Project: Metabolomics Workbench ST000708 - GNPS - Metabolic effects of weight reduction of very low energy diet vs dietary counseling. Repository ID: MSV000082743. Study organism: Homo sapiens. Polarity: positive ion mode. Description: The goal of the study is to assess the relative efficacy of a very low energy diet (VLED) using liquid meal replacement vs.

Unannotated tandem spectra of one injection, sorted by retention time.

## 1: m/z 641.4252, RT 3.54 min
219.173 999
641.421 485
458.407 200
624.526 195
582.392 188
361.239 53
219.194 30
583.409 23

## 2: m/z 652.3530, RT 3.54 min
652.353 999
88.114 179
261.132 22

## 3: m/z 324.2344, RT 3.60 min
324.235 999
112.076 214
146.064 137
69.073 65
223.106 47
123.115 36
186.101 20
222.120 17
203.996 16
282.182 16
263.978 16
181.051 12
88.110 11
95.085 8

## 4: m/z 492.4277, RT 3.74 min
102.128 999
475.298 278
363.174 233
419.234 116
100.113 82
391.282 42
307.104 35
149.023 34
101.115 26
251.048 22
475.351 15
60.080 15
83.087 13
307.113 10

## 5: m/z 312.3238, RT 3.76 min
312.324 999
256.263 251
295.194 103
295.223 24
88.113 22
165.053 18
295.129 16
57.071 14
221.113 14
149.024 11
102.091 9

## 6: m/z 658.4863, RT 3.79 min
658.486 999
177.090 254
598.409 86
459.252 61
598.437 44
459.266 40
459.300 28
133.062 26
317.201 17
598.472 15
516.344 13
318.188 7

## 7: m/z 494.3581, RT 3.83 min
494.360 999
322.346 272
476.352 149
340.360 115
434.290 81
374.276 79
102.128 46
374.260 34
477.299 33
103.131 24
420.322 17
117.008 14
464.168 14
464.177 14

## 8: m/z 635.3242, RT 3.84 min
635.324 999
467.131 123
579.251 99
579.276 99
523.196 80
575.326 76
163.114 57
219.170 42
575.400 38
279.113 32
575.174 30
215.142 28
467.159 27
186.081 26

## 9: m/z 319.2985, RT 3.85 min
301.289 999
81.072 518
302.204 500
218.096 319
258.998 232
200.977 204
112.923 153
95.090 70

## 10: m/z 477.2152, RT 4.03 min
435.163 999
229.003 578
417.155 463
477.212 386
165.031 220
445.376 201
183.042 169
147.018 130
417.186 114
117.012 88
379.100 77
361.097 68
317.107 64
183.032 59

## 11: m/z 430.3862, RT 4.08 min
430.390 999
297.280 134
174.150 111
156.137 40
116.110 20
98.097 14
413.293 9
412.390 9
71.087 9
412.358 7
395.350 7

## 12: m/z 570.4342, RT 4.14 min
570.435 999
177.091 474
553.480 174
489.465 170
517.459 167
535.471 108
371.211 67
281.248 35
133.064 35
371.232 26
499.443 22
471.449 20
453.453 19
553.376 18

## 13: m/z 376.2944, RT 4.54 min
376.292 999
256.958 107
341.272 105
374.272 74
255.959 61
334.233 35
88.111 27

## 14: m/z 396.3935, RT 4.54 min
59.063 999
338.341 743
396.393 570
303.307 59
135.119 40
57.080 30
101.067 23
97.066 22
321.323 20
338.377 10

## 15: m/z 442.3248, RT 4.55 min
360.318 999
442.327 903
425.353 295
407.257 289
380.055 209
360.336 204
104.993 165
327.284 162
217.934 158
425.317 74
59.051 27

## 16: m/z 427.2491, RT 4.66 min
427.252 999
179.000 235
164.985 163
247.058 120
261.069 42
329.143 26
263.055 17
194.994 16
322.895 9
118.998 8
411.222 5
392.230 5

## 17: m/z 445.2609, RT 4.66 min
427.248 999
427.274 297
178.997 259
247.066 211
164.984 101
324.968 81
307.292 59
280.988 56
147.067 27
73.048 19

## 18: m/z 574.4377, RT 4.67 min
574.439 999
102.126 296
539.439 242
473.314 223
417.268 57
557.347 49
557.458 49
60.084 43
102.141 39
473.341 30
184.147 28
521.443 16
501.263 16
455.329 15

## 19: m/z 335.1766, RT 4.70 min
335.177 999
271.210 290
279.122 161
243.176 156
149.026 85
213.163 70
223.052 69
215.135 62
281.131 56
277.133 55
197.127 39
283.145 34
57.074 27
159.079 25

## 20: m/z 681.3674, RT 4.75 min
621.308 999
509.184 383
565.246 368
453.123 107
335.177 103
681.367 69
279.114 66
271.205 56
223.051 47
215.143 21
619.333 20
622.317 19
397.059 19
241.195 12

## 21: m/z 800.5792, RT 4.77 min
782.562 999
800.572 680
184.073 208
621.315 11
185.077 10

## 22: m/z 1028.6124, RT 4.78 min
621.307 999
638.334 313
1028.608 121
565.245 80
509.181 47
391.286 19
335.178 15
453.122 12

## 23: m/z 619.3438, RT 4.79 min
509.187 999
431.128 690
335.179 608
104.104 226

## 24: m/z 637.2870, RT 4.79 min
621.307 999
565.254 298
509.186 193
335.170 69
637.278 63
581.261 48
622.279 41
213.160 36
581.235 36
525.193 34
453.107 28
509.162 26
279.119 17
622.260 17

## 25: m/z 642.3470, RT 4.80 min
625.319 999
642.344 135
512.198 104
569.255 101
513.194 93
568.256 41
624.309 35
511.188 29
457.139 19
338.183 14
280.118 13
567.269 12
281.118 11
455.125 11

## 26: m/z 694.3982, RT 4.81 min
694.398 999
621.308 244
579.533 116
74.098 107
509.177 43
565.259 19
692.181 15
335.185 9
565.229 8
579.575 6

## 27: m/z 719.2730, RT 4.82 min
719.275 999
184.072 192
465.344 142
701.570 39
716.965 24
659.244 14
659.270 14
447.338 12
367.096 8
717.020 7
437.324 6
125.009 5

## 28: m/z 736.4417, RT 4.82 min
736.436 999
116.144 513
116.106 37
117.041 16
621.319 14

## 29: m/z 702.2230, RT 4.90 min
355.068 999
644.292 986
445.123 845
429.089 718
184.074 581
341.020 540
667.172 475
371.106 464
371.092 447
281.054 338
643.303 268
297.081 239
267.001 167
519.148 165

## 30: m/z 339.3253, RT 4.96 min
98.976 999
158.997 696
267.268 522
174.933 307
171.031 304
219.098 258
57.072 219
81.075 157
102.128 147
84.045 107
296.215 100
249.283 92
237.122 89
57.076 88

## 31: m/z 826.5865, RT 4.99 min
808.582 999
826.591 875
184.074 188
391.289 24
436.343 18
739.343 17
419.310 13

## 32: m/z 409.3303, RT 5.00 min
392.287 999
149.022 646
409.330 433
150.028 432
280.162 212
165.095 163
167.031 145
163.078 108
179.118 94
215.144 83
168.036 82
373.316 82
165.089 72
293.212 72

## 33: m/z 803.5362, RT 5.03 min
785.588 999
184.073 168
413.266 131
185.076 22

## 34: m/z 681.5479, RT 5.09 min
681.551 999
622.479 313
621.313 192
498.483 139
468.476 36
509.179 30
565.244 24
453.118 22
474.473 22
492.474 21
608.375 16
279.115 13
335.188 10
468.456 9

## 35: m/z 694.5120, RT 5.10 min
694.517 999
579.527 273
492.476 141
664.979 123
474.463 89
474.484 63
654.386 53
448.783 31
280.270 22
346.013 22
184.063 18
654.435 17
610.425 17
280.257 14

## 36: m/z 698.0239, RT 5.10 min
639.459 999
638.457 949
514.455 551
515.461 527
698.026 229
146.982 53
492.478 36
696.298 35
667.884 34
515.496 29
86.094 12

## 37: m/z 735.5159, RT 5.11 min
735.526 999
677.542 306
638.441 293
676.466 201
697.528 184
514.450 119
184.076 96
552.463 87
514.469 84
698.552 65
697.494 65
638.474 62
705.509 49
697.549 49

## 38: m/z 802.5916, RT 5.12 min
784.585 999
802.599 832
184.073 228

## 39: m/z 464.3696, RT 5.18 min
447.122 999
343.018 844
74.099 790
431.080 485
447.343 341
447.368 306
429.378 230
342.013 185
223.074 149
434.226 139
429.087 138
326.981 131
147.065 128
446.391 117

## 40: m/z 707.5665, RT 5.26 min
707.562 999
648.492 228
524.501 154
494.492 24
518.485 9
500.493 7
647.524 6
518.497 6
705.312 5

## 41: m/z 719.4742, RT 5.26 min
219.174 999
702.452 991
719.471 641
184.073 529
496.285 194
702.484 87
524.498 67
683.552 38
646.388 37
646.358 25
278.114 24
125.004 22
163.105 12

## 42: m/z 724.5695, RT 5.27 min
665.471 999
541.477 678
540.473 120
664.466 104
501.487 28

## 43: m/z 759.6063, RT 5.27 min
701.559 999
184.073 236
759.613 105
683.542 18
699.317 12
699.492 10

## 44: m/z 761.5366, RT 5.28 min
761.532 999
703.567 815
723.537 426
702.551 187
724.539 184
731.528 180
184.073 156
219.171 87
702.577 72
701.978 72
664.455 70
540.475 63
540.490 53
744.457 50

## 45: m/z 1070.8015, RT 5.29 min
1070.792 999
720.523 93
720.544 93
847.512 51

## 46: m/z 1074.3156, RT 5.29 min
1074.320 999
723.544 932
724.532 633
665.459 191
540.477 173
664.462 167
724.569 75
664.497 48

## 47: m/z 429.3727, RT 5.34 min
165.091 999
429.378 524
205.113 49
88.118 16

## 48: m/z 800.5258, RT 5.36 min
800.521 999
741.450 136
617.453 125
595.474 13
184.075 13
219.175 8
744.471 6
146.983 5
782.557 5

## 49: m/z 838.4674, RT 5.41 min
780.549 999
184.073 101
820.586 10

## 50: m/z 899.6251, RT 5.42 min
899.624 999
711.543 456
712.536 113
839.523 77
519.252 48
100.113 45
780.546 44
279.095 38
184.073 14
100.109 11

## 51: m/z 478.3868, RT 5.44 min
88.113 999
478.389 514
418.161 135
272.209 35
362.099 34
224.064 21
223.050 16
280.108 12
88.078 10
87.907 10

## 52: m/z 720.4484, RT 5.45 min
621.347 999
184.072 475
621.322 272
185.082 157
100.112 136
689.586 93
653.478 45
100.127 36

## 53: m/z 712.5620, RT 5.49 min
653.475 999
529.479 632
652.460 169
528.470 125
507.498 80
146.980 41
571.459 28
710.282 28
488.477 23

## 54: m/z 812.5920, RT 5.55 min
754.539 999
794.604 333
184.073 223
752.518 174
627.525 82
693.441 41
625.513 40
569.453 25
584.305 23
780.556 23
780.574 22
626.522 20
571.480 17
629.506 15

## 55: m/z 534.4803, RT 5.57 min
88.114 999
390.245 35
88.085 17
59.060 14

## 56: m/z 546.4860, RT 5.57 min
100.112 999
546.488 399
83.085 106
341.316 18

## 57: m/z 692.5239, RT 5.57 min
692.518 999
184.073 417
125.003 51
59.059 13
185.080 8

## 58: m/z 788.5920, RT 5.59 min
730.537 999
184.073 172
313.235 40
729.507 38
771.512 35
605.502 21
786.040 19
602.521 15
603.511 12

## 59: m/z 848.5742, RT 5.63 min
848.569 999
789.503 203
665.513 145
779.539 50
763.547 25
771.516 22
831.521 19
788.551 19
395.212 13
553.350 12
779.555 11
778.510 11
720.457 11
394.200 10

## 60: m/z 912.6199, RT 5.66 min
854.569 999
912.619 341
184.073 124
778.517 97
827.547 90
882.500 63
854.641 59
778.561 44
852.550 32
781.571 31
635.548 28
794.543 23
863.535 16
836.599 16

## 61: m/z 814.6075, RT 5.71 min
756.550 999
184.072 131
755.459 112
631.470 90
796.617 12

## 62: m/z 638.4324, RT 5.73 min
621.312 999
638.431 673
565.251 352
509.173 248
88.114 173
453.124 139
621.271 95
279.113 92
565.286 90
223.067 50
241.195 39
335.184 31

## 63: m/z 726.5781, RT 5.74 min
667.487 999
543.493 516
666.484 100
542.490 87
724.243 21

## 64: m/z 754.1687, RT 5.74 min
184.073 999
667.499 362
726.554 266
725.561 167
526.326 143
185.075 127
726.579 126
666.481 80
704.578 62
166.068 60
727.545 42
86.111 29

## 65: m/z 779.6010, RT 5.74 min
720.467 999
596.475 839
184.073 801
595.468 165
574.496 161
146.983 99
596.519 81
720.423 59
719.452 53
719.466 53
743.444 48

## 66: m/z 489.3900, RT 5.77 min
489.387 999
429.376 514
177.086 157
429.390 92
165.092 76
163.073 57
429.410 31
401.387 30
373.308 29

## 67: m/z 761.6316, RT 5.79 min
703.572 999
184.073 224
761.627 155
756.539 14
701.339 13

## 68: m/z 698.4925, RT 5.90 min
681.471 999
518.493 935
264.267 925
547.399 841
413.326 522
529.390 311
536.499 249
520.513 161
119.086 152
252.271 134
267.271 127
506.503 116
282.277 92
506.481 74

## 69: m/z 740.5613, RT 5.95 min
740.557 999
599.502 222
184.072 170
729.595 84
692.501 22
568.507 13
557.503 9
681.526 9
730.593 8
597.599 6
528.517 6
598.495 6
681.480 5

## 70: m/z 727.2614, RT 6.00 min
668.497 999
544.506 525
586.489 73
585.490 67
586.516 46
299.257 24

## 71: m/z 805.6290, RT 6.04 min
184.073 999
622.488 476
746.477 426
782.578 122
803.989 112
645.467 75
782.546 59
621.488 48
802.981 40
600.498 37
746.436 30
745.474 28
745.461 25
787.577 23

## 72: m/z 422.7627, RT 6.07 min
367.193 999
422.764 254
419.260 69
295.191 66
86.097 26
163.015 26
124.998 26
368.207 25
191.040 20
166.065 12
71.086 12
230.076 11

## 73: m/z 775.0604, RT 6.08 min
775.054 999
522.521 106
717.594 91
550.326 89
684.478 46
478.328 41
184.070 36
740.580 29
718.611 22
646.936 21
623.500 20
187.088 15
658.478 14
646.480 14

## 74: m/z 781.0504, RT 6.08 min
781.049 999
722.482 58
478.335 55
550.333 52
184.075 46
733.554 45
598.502 32
534.518 30
652.931 27
721.456 26
755.525 23
755.550 21
623.495 20
598.469 20

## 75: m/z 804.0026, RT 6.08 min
621.481 999
745.469 510
745.499 414
184.072 288
413.267 269
780.545 121
146.984 118
414.281 110
413.252 88
219.179 75
637.910 73
801.985 61
313.268 51
784.548 40

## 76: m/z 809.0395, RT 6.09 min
184.073 999
185.076 203
186.078 77
125.000 29
806.999 23
86.098 16

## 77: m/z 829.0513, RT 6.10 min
770.482 999
645.488 944
646.490 772
769.480 696
769.419 144
623.511 134
770.540 85
826.905 66
624.494 62
146.980 61
646.533 29
479.342 25
513.234 22
624.520 19

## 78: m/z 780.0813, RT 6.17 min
759.571 999
721.475 996
597.484 739
758.571 695
760.574 529
184.073 518
575.504 172
146.982 88
185.077 74

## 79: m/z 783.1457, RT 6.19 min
184.074 999
185.076 223
781.074 80
125.000 45
86.098 19

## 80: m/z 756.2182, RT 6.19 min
184.073 999
185.080 64
185.070 29

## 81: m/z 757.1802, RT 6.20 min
184.072 999
185.078 100
184.095 47
398.929 28

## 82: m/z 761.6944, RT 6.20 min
184.073 999
185.076 476
186.077 361
759.147 74
187.079 54
124.999 41

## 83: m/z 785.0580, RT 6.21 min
184.072 999
185.076 218
186.078 89
124.999 33
502.330 32
783.074 22

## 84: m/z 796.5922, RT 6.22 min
184.072 999
737.448 334
361.269 143
782.534 43

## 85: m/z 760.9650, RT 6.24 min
184.073 999
185.076 279
186.078 121
125.000 44

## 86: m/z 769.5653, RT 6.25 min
184.072 999
758.571 860
721.475 147
185.076 130
597.487 110
600.507 110
759.560 89
767.166 56
575.504 46
759.584 46
628.524 44
502.326 44
710.466 38
751.605 28

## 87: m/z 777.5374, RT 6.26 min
777.547 999
478.328 162
502.328 114
184.072 72
636.518 54
575.494 43
737.462 38
649.437 31
594.526 27
718.512 22
664.274 18
502.361 18
775.090 15
759.679 15

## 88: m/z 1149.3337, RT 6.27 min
1149.334 999
780.545 549
758.561 541
781.549 235
784.590 197
184.069 181
598.487 172
1145.644 142
782.549 118
760.556 116
709.499 112
758.584 106
823.600 40

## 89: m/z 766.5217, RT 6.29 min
581.541 999
580.535 206
625.511 195
184.072 194
579.535 151
624.499 16
764.100 16
341.288 14
623.509 14
340.285 11
328.287 11

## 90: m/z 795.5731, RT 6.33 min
784.583 999
795.581 579
184.074 196
747.500 157
785.584 123
623.497 114
601.519 44
502.332 37
185.073 15
624.509 13
784.500 13
626.513 13
146.980 12
654.563 12

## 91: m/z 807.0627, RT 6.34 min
748.498 999
747.496 915
623.495 779
624.503 654
184.074 410
807.058 310
601.508 237
146.980 149
784.597 125
602.510 92
771.495 75
784.556 58
602.530 55
504.361 37
